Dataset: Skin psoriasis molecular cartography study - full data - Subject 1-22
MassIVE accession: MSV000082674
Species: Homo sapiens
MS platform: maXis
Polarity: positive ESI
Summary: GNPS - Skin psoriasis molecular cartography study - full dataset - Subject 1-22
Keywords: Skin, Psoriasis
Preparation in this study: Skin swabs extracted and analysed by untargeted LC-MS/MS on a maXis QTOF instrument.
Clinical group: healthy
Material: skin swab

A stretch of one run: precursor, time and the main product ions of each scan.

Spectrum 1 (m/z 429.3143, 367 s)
  101.0590/129
  155.1063/157
  183.0772/118
  209.0754/185
  287.1132/126
  310.2676/185
  315.1800/109
  322.3180/101
  324.3152/225
  382.3535/112
  409.0835/115
  411.2708/135
  427.1433/112
  429.3181/999

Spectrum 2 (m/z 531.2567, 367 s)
  88.0847/133
  111.0036/84
  237.1056/93
  239.0881/75
  245.1706/71
  319.2258/90
  383.2447/69
  404.9819/80
  407.2728/95
  451.3007/267
  511.2766/69
  529.2732/91
  529.3572/106
  531.2619/999

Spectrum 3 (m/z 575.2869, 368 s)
  99.0434/35
  117.0925/40
  193.0502/37
  233.0296/39
  317.2189/32
  318.3127/35
  331.2302/37
  385.0956/64
  427.3909/41
  455.3268/45
  456.3336/35
  472.3308/39
  554.3795/34
  575.2812/999

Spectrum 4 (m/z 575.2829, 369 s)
  99.0461/27
  149.0324/27
  182.0907/23
  193.0452/36
  219.0529/21
  285.1268/22
  367.2635/26
  455.3314/71
  456.3381/42
  537.3378/39
  539.3584/23
  555.3387/30
  573.4176/22
  575.2841/999

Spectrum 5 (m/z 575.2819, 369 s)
  97.1031/28
  147.1186/37
  177.0661/25
  206.9675/21
  243.1160/26
  281.2083/22
  351.2451/23
  357.0392/21
  385.2913/27
  455.3326/76
  469.2558/24
  472.3322/22
  495.3289/33
  575.2838/999

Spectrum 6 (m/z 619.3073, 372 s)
  245.9407/49
  254.9255/46
  269.9383/43
  274.9341/51
  311.9512/46
  351.9671/81
  393.9719/53
  411.9801/47
  475.9909/61
  477.9856/67
  499.3630/99
  539.4130/60
  540.0138/148
  619.3098/999

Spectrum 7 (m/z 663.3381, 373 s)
  127.0791/18
  207.1882/15
  217.2032/17
  234.1695/20
  238.1548/18
  266.2273/17
  470.4734/16
  475.3322/16
  543.3837/45
  544.3965/16
  563.4019/20
  583.4734/15
  661.4667/19
  663.3357/999

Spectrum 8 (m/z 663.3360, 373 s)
  98.0320/16
  155.1422/17
  161.0573/17
  205.1436/20
  210.1374/15
  414.2722/20
  447.2156/17
  471.3352/17
  543.3854/100
  563.4185/23
  565.4050/15
  583.4332/16
  623.9998/18
  663.3356/999

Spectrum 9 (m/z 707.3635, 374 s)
  181.0927/36
  221.1210/33
  239.0912/33
  257.0084/33
  451.3304/50
  453.3033/31
  463.1894/32
  587.4120/176
  588.3543/62
  627.4513/64
  627.4774/56
  705.3347/40
  705.4199/47
  707.3643/999

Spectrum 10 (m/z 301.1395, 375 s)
  246.2252/146
  283.0688/24
  301.1382/999

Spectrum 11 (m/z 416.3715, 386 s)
  114.0926/187
  123.1203/321
  133.0843/274
  220.9801/143
  271.1932/161
  272.1608/196
  311.2990/999
  312.2979/461
  315.2288/191
  377.1685/169
  388.4536/208
  397.2950/456
  397.3749/269
  413.1931/500

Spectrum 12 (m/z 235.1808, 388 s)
  86.0965/286
  235.1777/999

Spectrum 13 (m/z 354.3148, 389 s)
  121.0681/129
  131.0878/134
  133.1002/189
  177.1586/195
  219.1243/134
  259.2610/126
  313.2921/641
  314.3145/181
  331.3001/999
  332.3114/234
  335.3050/195
  338.3394/221
  349.3184/231
  354.3201/765

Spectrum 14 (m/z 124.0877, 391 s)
  124.0373/212
  124.0861/999
  124.5508/15

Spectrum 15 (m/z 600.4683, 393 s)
  133.0840/109
  177.1039/111
  183.0971/139
  189.0385/94
  213.1669/139
  216.1127/113
  258.0978/91
  329.0802/104
  358.2318/109
  371.2274/183
  397.2282/141
  419.2691/113
  583.4325/135
  600.4711/999

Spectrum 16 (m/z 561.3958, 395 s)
  101.0954/40
  132.0980/42
  180.1193/44
  217.8888/35
  249.1303/40
  259.2060/44
  271.2633/49
  275.2343/44
  376.2983/40
  474.9402/38
  480.8127/52
  503.1640/32
  559.3652/34
  561.4028/999

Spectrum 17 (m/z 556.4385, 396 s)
  139.0786/150
  181.1196/122
  207.1461/107
  233.0806/86
  244.0302/95
  301.1435/98
  322.1807/79
  341.1500/88
  361.2451/97
  371.2270/189
  539.4171/500
  540.4084/127
  541.4044/91
  556.4344/999

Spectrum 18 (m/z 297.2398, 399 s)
  99.0860/74
  125.1315/76
  137.1371/54
  163.1484/76
  215.1756/63
  261.1483/87
  279.2696/31
  281.1566/57
  297.2393/999

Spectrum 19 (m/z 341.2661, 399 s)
  124.1173/16
  183.0678/72
  189.1135/48
  267.0901/50
  281.1400/31
  281.9324/39
  296.2946/102
  339.3145/48
  341.2652/999

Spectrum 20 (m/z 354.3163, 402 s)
  111.0654/107
  149.1023/113
  195.2173/115
  211.0446/138
  220.1680/157
  269.0148/167
  313.2927/357
  331.3011/957
  332.3088/224
  333.3162/186
  339.2877/196
  349.3131/234
  352.3651/157
  354.3206/999

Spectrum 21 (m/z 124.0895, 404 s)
  123.0899/84
  124.0405/188
  124.0864/999
  124.2126/15

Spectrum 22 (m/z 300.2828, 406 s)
  85.1015/963
  201.1095/609
  265.2105/475
  271.1296/682
  281.2380/451
  282.3014/999
  283.2596/731
  298.1366/512

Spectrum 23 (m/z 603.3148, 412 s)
  102.0644/71
  105.0733/78
  117.0949/61
  118.0879/134
  163.0640/58
  175.1300/62
  205.1956/66
  245.1469/58
  257.1823/65
  409.3548/82
  483.3477/100
  523.4219/103
  589.4349/56
  603.3115/999

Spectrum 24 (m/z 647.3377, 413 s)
  87.0405/38
  95.0841/42
  101.0939/40
  131.0719/50
  175.1365/41
  215.0999/36
  265.1577/36
  290.1821/44
  309.1583/40
  439.3552/48
  451.3218/37
  527.3946/131
  627.4700/45
  647.3423/999

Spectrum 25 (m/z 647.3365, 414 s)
  140.0658/27
  215.1872/28
  301.2720/27
  317.0230/30
  332.1901/31
  391.2011/27
  425.3178/32
  428.2403/35
  445.2620/36
  527.3854/119
  528.3910/41
  568.4523/53
  645.4015/33
  647.3423/999

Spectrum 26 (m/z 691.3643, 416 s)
  95.0536/39
  101.0938/29
  283.1096/32
  296.1749/26
  350.2951/26
  435.3734/29
  489.2075/27
  528.3681/30
  571.4166/165
  572.4285/42
  573.4347/39
  611.4800/31
  689.4385/33
  691.3667/999

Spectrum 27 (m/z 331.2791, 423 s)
  85.0990/141
  109.1087/119
  111.0736/172
  139.0721/130
  145.9967/119
  185.1225/82
  205.1216/144
  208.1215/121
  220.0798/161
  239.2355/288
  295.2280/319
  313.2712/999
  314.2847/183

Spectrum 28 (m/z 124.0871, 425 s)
  123.0864/35
  124.0390/226
  124.0883/999
  124.3968/19

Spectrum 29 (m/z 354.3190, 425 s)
  97.0635/151
  99.0665/114
  103.0544/79
  113.0762/137
  132.0864/92
  145.0939/95
  147.0831/98
  255.1160/97
  284.0046/79
  314.3027/97
  331.3021/999
  332.3099/111
  349.2988/89
  350.3170/143

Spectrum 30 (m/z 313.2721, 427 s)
  91.0544/666
  129.0754/333
  139.1500/438
  239.2333/999
  255.1218/683
  265.0197/272
  293.2876/473
  299.0724/351
  300.0842/421
  301.0581/464

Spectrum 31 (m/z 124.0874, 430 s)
  123.0925/125
  124.0329/149
  124.0874/999

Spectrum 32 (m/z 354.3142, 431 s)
  77.0019/72
  95.0185/100
  99.0651/103
  111.0629/76
  139.1543/88
  149.1048/123
  307.1464/66
  313.2873/198
  314.3059/64
  331.3009/936
  332.3064/161
  333.2914/94
  350.3088/98
  354.3164/999

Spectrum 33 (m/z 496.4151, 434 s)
  135.0822/178
  176.1592/149
  209.0783/145
  223.1018/260
  263.2428/145
  271.1146/197
  283.1727/297
  285.2888/212
  331.3135/275
  409.3068/126
  479.4021/850
  480.4029/628
  493.3441/130
  496.4189/999

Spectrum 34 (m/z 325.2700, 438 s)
  183.0995/71
  213.1946/71
  241.2005/111
  289.3000/68
  307.0252/71
  325.2680/999

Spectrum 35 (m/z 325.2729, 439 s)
  107.0889/116
  109.1062/88
  186.2240/52
  190.0648/80
  213.1817/58
  247.2020/93
  266.2662/77
  285.2683/82
  323.1740/86
  323.2194/110
  325.2703/999

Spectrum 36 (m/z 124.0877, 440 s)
  123.0752/52
  123.0932/113
  124.0354/186
  124.0865/999

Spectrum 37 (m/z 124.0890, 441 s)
  116.9694/52
  124.0859/999

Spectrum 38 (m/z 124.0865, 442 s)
  123.0906/50
  124.0370/204
  124.0863/999
  124.3439/11

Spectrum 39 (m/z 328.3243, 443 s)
  83.0839/164
  90.0977/223
  107.0848/38
  119.0470/86
  153.0883/99
  183.1019/161
  263.2405/126
  267.2707/64
  285.2672/141
  291.2932/106
  305.2707/49
  309.2843/128
  310.3106/80
  328.3226/999

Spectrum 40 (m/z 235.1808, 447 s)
  86.0958/211
  87.0948/116
  137.1337/55
  194.1255/103
  217.0988/107
  235.1825/999

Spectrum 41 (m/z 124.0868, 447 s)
  123.0892/61
  124.0366/320
  124.0876/999
  124.4170/26

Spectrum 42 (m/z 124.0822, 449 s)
  84.0598/999

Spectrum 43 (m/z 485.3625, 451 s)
  123.1144/214
  152.1491/204
  191.1805/556
  194.1162/222
  217.2010/184
  235.1701/341
  269.2505/227
  313.2796/255
  349.2747/178
  425.3431/999
  426.3463/466
  437.3443/189
  469.3500/237
  485.3688/708

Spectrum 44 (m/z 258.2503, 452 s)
  89.0584/257
  96.0895/278
  103.0761/179
  117.0884/186
  125.0961/250
  154.1286/172
  159.1387/151
  180.0717/134
  199.1707/116
  215.1982/113
  258.2491/999

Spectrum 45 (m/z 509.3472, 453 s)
  133.0818/41
  153.0673/38
  165.1110/43
  192.1885/44
  193.1552/36
  201.1577/41
  366.2547/38
  453.3215/43
  493.4111/51
  494.4127/41
  507.2697/51
  507.3227/61
  507.3582/66
  509.3424/999

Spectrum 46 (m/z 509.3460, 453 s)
  191.1798/62
  195.1047/58
  207.1356/46
  211.1385/55
  214.1720/48
  261.1457/57
  263.0447/65
  307.1166/62
  453.3275/55
  466.9868/46
  493.4085/172
  493.5433/70
  507.3265/231
  509.3440/999

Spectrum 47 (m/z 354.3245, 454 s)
  95.0148/66
  99.0603/72
  113.0824/94
  117.0724/85
  131.0886/112
  147.0877/76
  177.1098/65
  251.2779/62
  267.2459/106
  313.2924/332
  331.3015/999
  332.3057/520
  349.3095/89
  354.3194/842

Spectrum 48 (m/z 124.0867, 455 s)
  124.0378/199
  124.0867/999

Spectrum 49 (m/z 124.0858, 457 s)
  123.0893/105
  124.0388/194
  124.0872/999
  124.1208/55

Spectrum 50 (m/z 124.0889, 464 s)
  84.9555/45
  107.0630/45
  124.0879/999

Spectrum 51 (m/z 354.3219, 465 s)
  77.0005/85
  95.0207/87
  97.0449/70
  99.0639/69
  101.0400/80
  113.0793/65
  117.0737/255
  147.0895/94
  243.2155/80
  313.2975/104
  331.3033/999
  332.3073/73
  349.3130/91
  354.3185/975

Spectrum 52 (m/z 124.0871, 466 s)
  123.0862/39
  123.8243/21
  124.0408/130
  124.0869/999
  124.3603/17

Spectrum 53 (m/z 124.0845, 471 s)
  123.0957/32
  123.1716/17
  124.0373/121
  124.0870/999

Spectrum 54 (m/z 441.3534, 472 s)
  191.1745/63
  201.1596/68
  205.2058/78
  214.1970/55
  230.1315/50
  244.1778/103
  302.2218/71
  338.2936/62
  385.2574/55
  397.3840/52
  439.2148/54
  439.3451/64
  439.3886/99
  441.3544/999

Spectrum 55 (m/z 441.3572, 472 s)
  127.1077/52
  133.1064/45
  225.1329/38
  242.1230/44
  301.1085/45
  318.1642/47
  323.2843/56
  345.1793/49
  351.1741/45
  406.3692/50
  407.3604/50
  423.3915/46
  439.3535/41
  441.3557/999

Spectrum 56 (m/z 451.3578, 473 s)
  95.0805/235
  105.0693/287
  178.1658/415
  187.1485/819
  191.1761/360
  192.9878/257
  201.1643/602
  203.1832/382
  215.1783/250
  241.1939/257
  253.1897/235
  343.2763/253
  391.3299/543
  451.3516/999

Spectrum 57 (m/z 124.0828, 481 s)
  107.0620/999

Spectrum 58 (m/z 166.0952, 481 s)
  107.0650/58
  124.0882/183
  126.0667/35
  148.0862/46
  151.0117/61
  166.0969/999

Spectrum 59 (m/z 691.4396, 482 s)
  117.0910/41
  212.0971/44
  309.2336/42
  313.2720/66
  353.2161/34
  419.3191/38
  435.2027/99
  501.3814/34
  503.3296/70
  505.3655/54
  506.3606/60
  587.3893/32
  689.4625/96
  691.4355/999

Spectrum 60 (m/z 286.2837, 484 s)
  89.0565/340
  107.0831/313
  169.0441/65
  286.2804/999

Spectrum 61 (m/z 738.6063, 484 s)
  145.1211/999
  146.1300/197
  150.0692/99
  217.1859/165
  289.2346/712
  290.2372/230
  342.2051/102
  361.3048/108
  505.4222/111
  721.5856/151
  722.6004/139
  723.5815/133
  735.4861/165
  738.6093/304

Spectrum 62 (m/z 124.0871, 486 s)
  124.0353/122
  124.0874/999
  124.1777/13

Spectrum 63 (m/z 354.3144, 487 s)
  97.1013/35
  118.0810/31
  121.0673/30
  131.0873/54
  143.0926/50
  147.0810/77
  313.2909/275
  314.2936/68
  331.3042/999
  332.2978/129
  333.2993/32
  349.3072/48
  354.3191/921

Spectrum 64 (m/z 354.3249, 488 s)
  75.0255/39
  116.0574/31
  117.0746/33
  131.0938/68
  147.0848/81
  191.0693/32
  197.1696/37
  313.2883/205
  314.2851/30
  331.3026/999
  332.3027/253
  349.3172/77
  350.3182/60

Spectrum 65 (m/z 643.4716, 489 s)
  189.1186/210
  201.1590/208
  227.1323/360
  228.1261/252
  239.2406/415
  245.1377/255
  313.2749/342
  314.2752/289
  369.2235/450
  370.2338/242
  387.2378/975
  455.3806/655
  483.3674/999
  625.4712/660

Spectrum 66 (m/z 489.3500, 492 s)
  123.0861/89
  125.0654/64
  176.1112/77
  207.0979/69
  233.1129/215
  234.1156/71
  289.1706/65
  359.2203/79
  431.3940/38
  472.3889/63
  487.3250/48
  487.3636/136
  487.4044/51
  489.3546/999

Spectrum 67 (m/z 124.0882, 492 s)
  123.0961/37
  124.0364/129
  124.0870/999
  124.2420/12

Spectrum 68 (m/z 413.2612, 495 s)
  101.0721/17
  189.0110/36
  190.0152/20
  191.1386/26
  251.0049/16
  282.1423/19
  301.1427/76
  379.1704/17
  388.1765/20
  395.3703/25
  411.3058/29
  411.3368/17
  411.3638/31
  413.2655/999

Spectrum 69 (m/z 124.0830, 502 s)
  123.0892/19
  123.1288/14
  124.0365/103
  124.0866/999

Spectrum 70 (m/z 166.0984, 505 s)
  83.0579/44
  124.0882/187
  125.0714/35
  166.0975/999

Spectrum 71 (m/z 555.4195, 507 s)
  126.0281/109
  147.1124/46
  205.1972/62
  263.2320/51
  273.0485/67
  280.2700/87
  283.1260/52
  300.2146/48
  412.3788/55
  453.3609/50
  528.3101/72
  535.5158/40
  552.6448/40
  555.4275/999

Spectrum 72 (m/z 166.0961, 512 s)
  83.0592/25
  124.0877/196
  148.0975/38
  166.0973/999

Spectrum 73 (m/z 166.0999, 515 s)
  107.0591/34
  124.0896/189
  125.0828/40
  166.0973/999

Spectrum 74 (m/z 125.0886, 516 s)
  123.9730/16
  124.0364/34
  124.0865/999
  125.0344/17
  125.0865/249

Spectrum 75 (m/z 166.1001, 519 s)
  107.9685/31
  124.0867/181
  148.0883/8
  148.1048/6
  149.1024/28
  166.0992/999

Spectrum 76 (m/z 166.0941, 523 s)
  124.0873/256
  125.0865/35
  126.0793/13
  151.0130/43
  166.0975/999

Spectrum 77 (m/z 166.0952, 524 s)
  109.0057/36
  124.0852/186
  125.0192/13
  125.0872/88
  166.0972/999

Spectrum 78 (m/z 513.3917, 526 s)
  97.0285/211
  117.0944/163
  135.0782/161
  191.1792/524
  193.1234/145
  203.1776/335
  204.1847/280
  205.1846/274
  231.2072/216
  263.1966/174
  393.3432/153
  453.3722/469
  454.3707/190
  513.3885/999

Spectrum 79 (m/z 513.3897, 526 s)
  109.0306/125
  142.9405/506
  166.0920/122
  189.1675/321
  191.1802/272
  203.1779/398
  225.8730/122
  231.2091/125
  249.1799/118
  257.2231/147
  263.1993/197
  453.3730/233
  511.3365/177
  513.3887/999

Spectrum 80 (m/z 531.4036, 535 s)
  83.0840/115
  85.1025/122
  105.0014/671
  123.0143/115
  167.1809/108
  169.1938/113
  223.1117/99
  273.1906/395
  274.1859/245
  291.1987/212
  311.2541/110
  345.2117/312
  346.2143/107
  531.4023/999

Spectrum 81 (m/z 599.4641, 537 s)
  267.1225/32
  317.1752/126
  411.3616/999
  412.3652/357
  413.3713/75

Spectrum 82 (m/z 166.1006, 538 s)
  124.0879/197
  124.9129/9
  125.0777/28
  148.0945/23
  166.0973/999

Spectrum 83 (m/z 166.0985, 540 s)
  124.0843/364
  126.0610/31
  166.0964/999

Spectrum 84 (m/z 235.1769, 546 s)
  86.0966/999
  152.0081/443
  176.1067/278
  191.0069/193
  233.2101/210

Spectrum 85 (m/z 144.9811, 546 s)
  100.0757/103
  101.0729/62
  104.0460/205
  121.9656/323
  122.9671/193
  144.9831/999

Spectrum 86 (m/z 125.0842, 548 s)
  123.9633/10
  124.0399/16
  124.0872/999
  125.0863/262
  125.1368/7

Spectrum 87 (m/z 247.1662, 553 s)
  124.0871/999
  125.0887/99
  165.1108/58

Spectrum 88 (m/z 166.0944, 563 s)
  82.0640/286
  103.0781/274
  107.0573/314
  124.0874/999
  125.0660/121
  125.0921/221
  125.9751/68
  149.0831/221

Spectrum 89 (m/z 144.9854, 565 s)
  103.0513/90
  103.9580/67
  104.0448/145
  121.9676/999
  122.9673/55
  129.0325/213
  131.9637/44
  144.9825/722

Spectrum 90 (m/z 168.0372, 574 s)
  112.0806/124
  125.0899/65
  151.0133/114
  168.0357/999

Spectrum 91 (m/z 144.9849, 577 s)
  85.0381/45
  86.0392/66
  103.9523/73
  104.0523/83
  121.9658/539
  123.9647/89
  129.0281/71
  144.9824/999

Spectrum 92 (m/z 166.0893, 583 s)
  84.9235/175
  124.0906/999
  148.0860/301

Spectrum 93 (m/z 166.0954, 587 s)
  124.0865/205
  125.0457/41
  126.0023/13
  166.0972/999

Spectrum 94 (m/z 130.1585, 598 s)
  121.9658/101
  130.1592/999
